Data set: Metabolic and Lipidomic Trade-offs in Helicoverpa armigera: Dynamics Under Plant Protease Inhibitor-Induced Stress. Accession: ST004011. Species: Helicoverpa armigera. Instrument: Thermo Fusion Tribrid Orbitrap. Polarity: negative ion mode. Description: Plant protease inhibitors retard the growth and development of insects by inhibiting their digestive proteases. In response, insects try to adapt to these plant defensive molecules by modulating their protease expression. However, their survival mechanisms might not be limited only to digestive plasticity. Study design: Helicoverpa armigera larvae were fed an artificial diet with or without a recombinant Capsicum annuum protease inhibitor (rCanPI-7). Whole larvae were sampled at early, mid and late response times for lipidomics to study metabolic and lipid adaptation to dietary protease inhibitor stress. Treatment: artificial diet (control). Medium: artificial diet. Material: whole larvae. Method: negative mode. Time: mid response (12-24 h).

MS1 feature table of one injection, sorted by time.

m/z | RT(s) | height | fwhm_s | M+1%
434.8624 | 549 | 1.9e4 | 104 | -
589.4105 | 549 | 1.7e4 | 11 | -
928.8354 | 549 | 1.6e4 | 50 | -
933.4166 | 549 | 1.6e4 | 21 | -
673.8762 | 549 | 1.4e4 | 59 | -
647.8602 | 549 | 1.2e4 | 57 | -
535.4373 | 549 | 1.2e4 | 34 | -
435.8941 | 549 | 1.0e4 | 73 | -
715.8477 | 549 | 9.2e3 | 55 | -
852.8166 | 549 | 8.8e3 | 59 | -
782.8319 | 551 | 4.6e4 | 63 | 15
647.5011 | 551 | 4.3e4 | 18 | 44
589.9017 | 551 | 3.6e4 | 112 | -
802.4649 | 551 | 3.3e4 | 14 | 52
432.3610 | 551 | 3.0e4 | 13 | 25
850.8192 | 551 | 2.7e4 | 57 | -
704.8156 | 551 | 2.3e4 | 63 | -
716.8408 | 551 | 2.1e4 | 68 | -
938.4395 | 551 | 1.9e4 | 13 | 47
555.4421 | 551 | 1.5e4 | 36 | -
1074.4139 | 551 | 1.0e4 | 11 | -
635.5011 | 553 | 5.5e4 | 25 | 46
617.4210 | 553 | 3.6e4 | 14 | 31
860.8480 | 553 | 3.1e4 | 64 | -
663.5231 | 553 | 2.8e4 | 18 | -
723.5423 | 553 | 2.5e4 | 16 | 51
589.2976 | 553 | 2.5e4 | 18 | 52
607.3923 | 553 | 2.1e4 | 13 | 40
547.4373 | 553 | 2.0e4 | 43 | 37
725.8765 | 553 | 1.5e4 | 54 | -
689.4251 | 553 | 1.5e4 | 13 | -
703.4887 | 553 | 1.3e4 | 25 | -
877.5457 | 553 | 1.2e4 | 16 | -
840.7905 | 553 | 1.0e4 | 55 | -
778.5038 | 553 | 1.0e4 | 16 | -
595.8591 | 553 | 9.6e3 | 57 | -
731.3982 | 553 | 9.2e3 | 9 | -
409.3113 | 555 | 7.2e4 | 30 | -
580.8657 | 555 | 4.5e4 | 112 | -
729.5042 | 555 | 4.3e4 | 16 | -
